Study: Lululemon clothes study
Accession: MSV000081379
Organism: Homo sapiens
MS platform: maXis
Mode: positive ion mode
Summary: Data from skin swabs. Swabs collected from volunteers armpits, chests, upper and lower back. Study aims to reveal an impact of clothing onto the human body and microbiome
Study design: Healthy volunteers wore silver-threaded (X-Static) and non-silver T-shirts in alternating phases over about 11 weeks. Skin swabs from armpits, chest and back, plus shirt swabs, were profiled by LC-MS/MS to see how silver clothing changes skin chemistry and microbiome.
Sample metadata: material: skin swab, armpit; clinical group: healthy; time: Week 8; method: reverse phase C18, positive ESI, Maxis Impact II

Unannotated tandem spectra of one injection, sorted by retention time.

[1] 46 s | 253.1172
mass, I(rel) [%]
253.118, 100
139.050, 23
235.118, 13
234.955, 9
97.064, 8
140.053, 8
116.073, 6
132.083, 6
136.075, 6
235.158, 6
192.086, 6
234.165, 6
112.078, 6
165.095, 6
208.149, 6
106.046, 6
164.104, 6
95.040, 5

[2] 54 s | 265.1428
mass, I(rel) [%]
122.096, 100
123.098, 55
233.062, 55
191.118, 54
223.092, 52
246.115, 52
197.080, 46
237.028, 46
105.070, 43
216.084, 43
229.015, 43
249.155, 43
121.065, 41
173.049, 41
243.075, 41
167.087, 36
249.086, 36
265.141, 34

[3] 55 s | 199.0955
mass, I(rel) [%]
199.096, 100
181.087, 28
86.097, 24
115.078, 20
183.142, 20
181.204, 19
181.035, 18
181.161, 18
121.065, 17
126.085, 17
139.076, 16
144.101, 16
163.151, 16
183.083, 15
154.090, 14
137.024, 14
138.028, 14
163.115, 14

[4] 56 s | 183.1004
mass, I(rel) [%]
183.098, 100
126.065, 28
147.082, 28
102.091, 25
137.078, 20
165.082, 19
113.066, 18
159.994, 18
173.062, 18
141.960, 16
167.065, 16
97.990, 15
179.986, 15
142.065, 14
159.972, 14
126.050, 14
155.108, 14
113.959, 11

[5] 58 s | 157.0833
mass, I(rel) [%]
157.082, 100
106.038, 33
147.031, 31
95.049, 22
139.043, 22
139.076, 22
85.938, 20
133.083, 20
141.039, 20
97.026, 19
113.059, 19
111.080, 18
129.975, 18
141.093, 18

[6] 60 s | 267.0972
mass, I(rel) [%]
267.095, 100
221.164, 46
249.152, 38
213.984, 25
135.006, 22
249.048, 22
136.070, 21
249.108, 21
139.069, 21
214.045, 20
173.128, 19
135.117, 18
249.224, 18
163.102, 18
231.063, 18
207.136, 17
231.263, 16
251.171, 16

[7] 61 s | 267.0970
mass, I(rel) [%]
267.099, 100
250.206, 36
223.108, 28
111.042, 24
154.117, 24
174.091, 24
203.023, 24
137.057, 22
216.069, 22
251.179, 22
139.048, 20
169.095, 20
207.098, 18
249.106, 18
209.112, 17
249.073, 17
250.105, 17
252.112, 16

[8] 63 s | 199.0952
mass, I(rel) [%]
199.094, 100
167.064, 27
125.059, 23
95.059, 22
131.033, 19
178.957, 19
173.117, 17
123.047, 14
163.077, 13
181.086, 13
183.067, 13
137.099, 9

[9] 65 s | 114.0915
mass, I(rel) [%]
114.092, 100
105.048, 17

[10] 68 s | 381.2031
mass, I(rel) [%]
188.072, 100
205.098, 90
188.049, 27
146.063, 21
206.099, 19
269.137, 19
90.044, 17
141.087, 17
199.090, 17
209.110, 17
237.176, 17
169.044, 16
177.099, 16
307.147, 16
159.094, 16
186.119, 16
189.080, 16
181.074, 14

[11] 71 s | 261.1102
mass, I(rel) [%]
261.108, 100
147.121, 24
199.067, 24
249.992, 24
198.077, 22
167.143, 20
216.090, 20
143.097, 19
243.079, 18
244.126, 18
129.063, 18
222.148, 18
119.090, 17
207.142, 16
222.908, 16
122.077, 16
183.137, 16
222.079, 16

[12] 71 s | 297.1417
mass, I(rel) [%]
183.096, 100
267.108, 97
285.121, 97
121.038, 94
157.086, 91
139.043, 85
197.083, 82
279.150, 82
201.163, 76
253.011, 76
263.043, 76
256.109, 70
166.087, 67
220.101, 61
251.124, 61
253.078, 58
233.032, 55
271.051, 55

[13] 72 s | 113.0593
mass, I(rel) [%]
113.059, 100
96.083, 21

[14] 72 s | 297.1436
mass, I(rel) [%]
297.146, 100
280.127, 19
281.196, 18
207.084, 16
101.062, 15
139.046, 14
295.179, 14
191.079, 13
215.023, 13
280.030, 13
165.087, 12
281.067, 11
113.093, 10
191.060, 9
277.108, 9
249.866, 3
256.814, 3

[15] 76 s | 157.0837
mass, I(rel) [%]
157.084, 100
111.085, 16
123.078, 12
131.108, 12
102.970, 11
132.083, 11
95.042, 10
125.005, 9
130.063, 9
111.050, 8
133.053, 8
138.980, 7
142.030, 4

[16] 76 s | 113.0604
mass, I(rel) [%]
113.060, 100
95.053, 26

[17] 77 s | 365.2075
mass, I(rel) [%]
188.071, 100
205.097, 70
189.073, 26
363.274, 12
156.080, 11
183.102, 11
132.074, 10
229.085, 10
350.133, 10
349.172, 9
349.134, 9
160.088, 9
181.068, 9
206.101, 8
349.072, 8
143.105, 8
217.155, 8
228.107, 8

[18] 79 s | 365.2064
mass, I(rel) [%]
188.072, 100
205.099, 65
206.101, 15
189.073, 12
183.090, 7
147.068, 7
207.063, 6
248.101, 6
332.124, 6
139.041, 6
229.100, 6
103.041, 6
281.181, 6
349.145, 6
143.072, 6
159.091, 6
167.070, 6
283.034, 6

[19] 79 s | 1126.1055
mass, I(rel) [%]
205.097, 100
188.070, 94
922.021, 54
321.938, 18
189.069, 17
208.101, 14
456.547, 13
170.062, 13
339.047, 12
206.076, 12
919.702, 12
643.108, 11
826.101, 11
523.954, 10
592.752, 10
980.763, 10
201.243, 9
566.983, 9

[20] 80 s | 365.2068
mass, I(rel) [%]
188.071, 100
205.098, 87
189.071, 27
132.082, 18
206.102, 16
146.061, 14
184.113, 8
143.107, 7
251.102, 7
303.229, 7
172.099, 7
363.159, 6
144.131, 6
211.090, 6
159.098, 6
144.072, 6
89.088, 6
183.095, 6

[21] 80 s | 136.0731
mass, I(rel) [%]
136.074, 100
89.052, 6

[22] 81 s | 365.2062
mass, I(rel) [%]
205.097, 100
188.070, 66
189.073, 25
206.101, 20
251.095, 13
229.094, 8
251.057, 8
313.153, 7
118.061, 6
223.080, 6
189.113, 6
332.123, 6
159.085, 5
146.062, 5
331.123, 5
145.096, 5
136.081, 5
160.075, 5

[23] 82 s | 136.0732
mass, I(rel) [%]
136.074, 100
89.058, 18
119.042, 8

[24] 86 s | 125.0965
mass, I(rel) [%]
125.096, 100
107.084, 29

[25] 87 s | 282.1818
mass, I(rel) [%]
282.179, 100
95.060, 70
124.087, 31
213.082, 30
265.091, 26
175.112, 25
199.082, 24
125.097, 24
236.172, 24
209.075, 23
246.156, 23
105.074, 22
264.136, 22
264.239, 22
112.087, 21
168.077, 21
217.078, 21
125.996, 20

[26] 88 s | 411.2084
mass, I(rel) [%]
183.099, 100
184.103, 23
317.681, 15
252.128, 15
249.146, 14
185.109, 13
109.057, 12
330.139, 12
331.095, 12
114.089, 12
278.093, 12
237.028, 11
251.131, 11
252.097, 11
280.130, 11
283.034, 11
297.201, 11
182.075, 11

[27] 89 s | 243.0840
mass, I(rel) [%]
152.079, 100
199.146, 97
225.068, 95
114.089, 89
121.104, 89
207.139, 86
183.096, 69
217.077, 69
153.063, 67
177.160, 61
208.063, 58
199.065, 50
209.156, 50
143.131, 39

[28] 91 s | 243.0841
mass, I(rel) [%]
243.085, 100
183.099, 41
217.069, 31
155.982, 22
201.155, 22
82.944, 21
189.086, 21
208.143, 20
123.118, 20
196.128, 19
228.070, 17
123.076, 17
83.048, 15
227.087, 15
121.087, 14
167.092, 14
222.139, 14
167.904, 13

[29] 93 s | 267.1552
mass, I(rel) [%]
267.156, 100
143.109, 37
248.154, 37
255.056, 36
159.041, 27
195.179, 27
251.171, 27
121.041, 26
135.078, 25
249.152, 25
251.099, 23
207.171, 22
249.124, 21
154.043, 20
233.166, 18
93.064, 9

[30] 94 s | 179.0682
mass, I(rel) [%]
179.068, 100
125.099, 59
157.971, 48
160.963, 48
150.859, 36
143.102, 35
160.148, 32
162.001, 28
139.119, 25
171.072, 20

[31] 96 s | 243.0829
mass, I(rel) [%]
243.083, 100
168.100, 23
103.097, 20
144.954, 16
155.108, 16
181.046, 16
217.087, 15
183.105, 14
96.110, 14
227.012, 13
109.066, 13
215.055, 13
216.998, 13
175.080, 12
228.088, 12
225.078, 11
235.098, 11
216.978, 10

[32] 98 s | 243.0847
mass, I(rel) [%]
243.086, 100
218.859, 22
196.957, 18
151.074, 18
227.159, 18
95.090, 17
225.000, 17
170.076, 16
234.069, 16
144.107, 15
181.054, 15
219.195, 15
159.116, 14
190.084, 14
125.094, 13
205.043, 13
129.104, 11
226.182, 11

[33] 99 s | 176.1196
mass, I(rel) [%]
176.116, 100
159.102, 47
94.067, 30
141.090, 29
160.105, 23
94.087, 21
142.093, 20
95.059, 19
157.091, 18
123.080, 16
158.000, 15
159.071, 14
136.077, 13
160.206, 9

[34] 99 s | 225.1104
mass, I(rel) [%]
225.110, 100
88.027, 29
207.136, 27
179.050, 24
207.096, 23
125.099, 21
139.055, 21
93.100, 21
114.091, 21
144.011, 18
194.047, 18
209.118, 18
155.068, 17
143.104, 16

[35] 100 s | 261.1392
mass, I(rel) [%]
132.100, 100
245.091, 90
195.106, 36
244.119, 35
243.045, 34
214.150, 31
235.088, 29
129.102, 28
227.165, 28
159.093, 27
199.090, 26
220.116, 25
86.096, 24
169.082, 24
203.083, 24
191.077, 23
143.090, 23
144.081, 23

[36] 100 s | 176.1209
mass, I(rel) [%]
158.081, 100
141.089, 82
159.101, 70
98.067, 57
159.972, 57
164.081, 51
142.091, 46
160.101, 46
95.063, 44
131.976, 43
94.064, 39
99.077, 31
136.075, 20

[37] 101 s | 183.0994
mass, I(rel) [%]
183.099, 100
125.061, 18
159.970, 12
167.072, 10
97.969, 9
162.014, 9
100.079, 9
123.047, 9
141.087, 9
113.967, 8
124.070, 8
165.088, 8
156.136, 7
95.049, 7
140.069, 7
166.084, 7
84.060, 6
122.067, 6

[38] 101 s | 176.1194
mass, I(rel) [%]
176.118, 100
159.104, 26
141.091, 24
158.091, 21
95.080, 13
95.057, 12
122.022, 12
97.068, 12
160.070, 11
99.081, 10
136.063, 9
156.976, 8
160.102, 8
96.064, 8
159.972, 6
80.050, 5
141.959, 5

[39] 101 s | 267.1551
mass, I(rel) [%]
267.155, 100
221.146, 23
173.076, 19
249.111, 19
198.052, 19
129.104, 18
248.110, 18
143.112, 15
163.110, 15
239.093, 15
231.118, 14
153.054, 13
222.154, 12
216.125, 12
189.043, 8
265.305, 5

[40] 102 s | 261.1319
mass, I(rel) [%]
261.135, 100
153.125, 21
114.091, 18
126.097, 16
209.113, 16
231.930, 15
140.076, 14
217.068, 14
111.113, 13
190.129, 13
128.081, 13
132.099, 13
207.136, 13
217.013, 13
218.156, 13
243.163, 12
116.067, 11
201.025, 11

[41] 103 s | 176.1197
mass, I(rel) [%]
176.118, 100
159.102, 33
95.063, 28
132.042, 19
141.090, 19
141.961, 17
99.081, 15
159.149, 14
142.092, 14
143.093, 13
155.051, 13
160.025, 13
159.132, 11
157.083, 10
159.066, 6
156.976, 6

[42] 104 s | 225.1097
mass, I(rel) [%]
225.109, 100
203.055, 19
110.060, 17
162.110, 15
189.116, 15
208.143, 13
209.032, 13
107.055, 12
207.119, 11
141.959, 11
207.070, 11
183.129, 10
208.186, 10
209.124, 9
193.978, 7
147.118, 6
195.178, 6

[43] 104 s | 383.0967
mass, I(rel) [%]
383.092, 100
225.112, 45
223.088, 44
183.095, 41
185.039, 34
125.092, 27
323.153, 25
381.191, 24
237.148, 21
207.027, 20
231.172, 20
143.016, 19
181.085, 18
183.120, 18
305.144, 18
149.013, 17
209.087, 17
211.110, 17

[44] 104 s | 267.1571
mass, I(rel) [%]
267.154, 100
201.124, 15
175.107, 15
202.012, 15
205.134, 14
243.045, 14
249.121, 13
191.193, 13
249.152, 13
203.083, 12
207.096, 12
225.027, 11
230.107, 11
175.133, 11
237.062, 11
180.120, 10
207.050, 10
218.050, 9

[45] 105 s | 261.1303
mass, I(rel) [%]
261.129, 100
156.071, 11
227.168, 10
219.048, 10
183.026, 10
249.064, 9
137.057, 9
147.118, 9
193.083, 9
111.042, 8
191.027, 8
115.078, 8
225.125, 8
242.176, 8
155.107, 7
217.077, 7
138.094, 7
202.142, 6

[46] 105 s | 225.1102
mass, I(rel) [%]
225.109, 100
207.095, 26
105.072, 24
109.095, 23
114.088, 21
122.024, 18
167.081, 16
181.003, 16
190.123, 16
208.149, 16
208.103, 15
123.084, 14
165.015, 13
185.074, 12
121.104, 9
162.137, 9
209.152, 7
183.101, 7

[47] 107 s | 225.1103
mass, I(rel) [%]
225.108, 100
165.126, 28
191.148, 21
200.969, 19
209.112, 19
209.196, 18
112.077, 17
166.131, 17
143.035, 17
109.063, 16
189.051, 16
208.103, 16
149.117, 15
183.102, 15
165.092, 13
189.089, 13
207.099, 13
151.108, 13

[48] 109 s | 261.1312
mass, I(rel) [%]
261.130, 100
218.114, 10
200.827, 9
216.058, 9
115.084, 8
130.090, 8
101.061, 8
167.104, 8
230.083, 8
95.088, 8
179.092, 8
156.923, 7
224.066, 7
245.063, 7
100.114, 7
188.093, 7
86.086, 7
135.040, 7

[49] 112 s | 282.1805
mass, I(rel) [%]
282.182, 100
123.083, 17
143.074, 16
112.085, 16
177.102, 15
95.058, 14
99.085, 14
169.080, 13
195.081, 12
238.198, 12
247.104, 12
152.106, 12
173.099, 11
263.993, 11
275.119, 11
192.981, 11
246.153, 11
193.083, 10

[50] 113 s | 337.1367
mass, I(rel) [%]
337.140, 100
181.083, 45
223.094, 43
125.092, 28
225.105, 26
218.141, 25
139.048, 23
305.066, 23
125.121, 23
84.080, 22
332.808, 21
99.044, 21
129.107, 21
281.037, 21
186.124, 20
97.066, 19
121.043, 19
181.113, 19

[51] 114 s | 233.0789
mass, I(rel) [%]
233.081, 100
195.076, 37
171.007, 33
175.017, 30
223.102, 28
129.093, 27
193.056, 25
197.093, 24
132.015, 23
135.078, 23
101.063, 22
105.054, 22
217.145, 22
123.078, 21
230.071, 21
216.128, 20
112.085, 19
166.082, 19

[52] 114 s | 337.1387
mass, I(rel) [%]
337.140, 100
191.081, 22
238.078, 15
140.076, 14
84.029, 14
121.065, 14
165.064, 14
204.075, 14
225.112, 14
319.089, 13
152.025, 13
173.070, 13
223.094, 13
129.102, 12
191.038, 12
317.227, 12
128.108, 12
169.098, 12

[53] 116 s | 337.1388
mass, I(rel) [%]
337.138, 100
223.091, 37
134.043, 26
171.074, 25
86.102, 24
133.048, 23
226.116, 23
284.194, 23
285.151, 23
335.139, 22
139.050, 21
181.059, 21
221.128, 21
320.196, 21
122.044, 20
99.046, 19
210.104, 19
251.083, 19

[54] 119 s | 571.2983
mass, I(rel) [%]
297.141, 100
298.143, 19
279.129, 10
280.113, 7
299.151, 6
357.052, 5
129.102, 5
251.133, 5
283.188, 5
192.962, 5
113.087, 5
167.102, 5
284.114, 5
241.077, 5
359.654, 5
441.118, 5
195.031, 4
211.068, 4

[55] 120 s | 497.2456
mass, I(rel) [%]
297.141, 100
293.099, 13
298.150, 12
263.185, 10
279.134, 9
302.155, 9
221.086, 8
225.111, 8
281.124, 8
353.696, 8
123.052, 8
280.114, 8
260.121, 8
433.190, 8
137.057, 7
171.074, 7
191.055, 7
375.162, 7

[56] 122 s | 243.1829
mass, I(rel) [%]
102.091, 100
243.181, 85
123.116, 30
86.098, 23
207.134, 15
151.076, 11
95.076, 10
219.033, 9
169.046, 9
179.119, 9
99.047, 9
179.023, 9
84.089, 8
183.100, 8
196.095, 8
121.098, 8
101.059, 8
124.119, 8

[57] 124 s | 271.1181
mass, I(rel) [%]
271.118, 100
254.096, 12
212.127, 10
213.070, 10
231.041, 10
155.103, 9
156.069, 9
123.078, 8
236.161, 8
169.064, 8
184.143, 8
186.086, 8
228.109, 8
145.112, 8
162.049, 7
176.027, 7
177.083, 7
255.093, 7

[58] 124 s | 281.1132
mass, I(rel) [%]
281.115, 100
265.136, 36
123.043, 30
95.061, 28
179.914, 28
113.061, 25
175.106, 25
140.029, 25
176.078, 25
265.129, 25
217.039, 24
219.092, 24
158.085, 23
151.106, 22
137.096, 21
151.072, 21
153.056, 21
245.132, 21

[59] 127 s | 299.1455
mass, I(rel) [%]
299.147, 100
283.175, 38
177.120, 37
297.166, 37
187.122, 32
283.043, 32
259.049, 31
132.108, 30
280.109, 30
297.132, 28
247.135, 27
281.137, 27
284.183, 26
129.104, 25
166.062, 25
189.958, 25
157.136, 24
199.025, 24

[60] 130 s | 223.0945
mass, I(rel) [%]
223.096, 100
208.100, 35
211.052, 35
197.089, 34
172.053, 28
110.058, 27
121.100, 27
220.107, 27
123.040, 26
178.086, 25
97.966, 24
149.098, 24
166.087, 24
205.065, 24
108.090, 23
123.116, 23
138.124, 23
178.062, 23
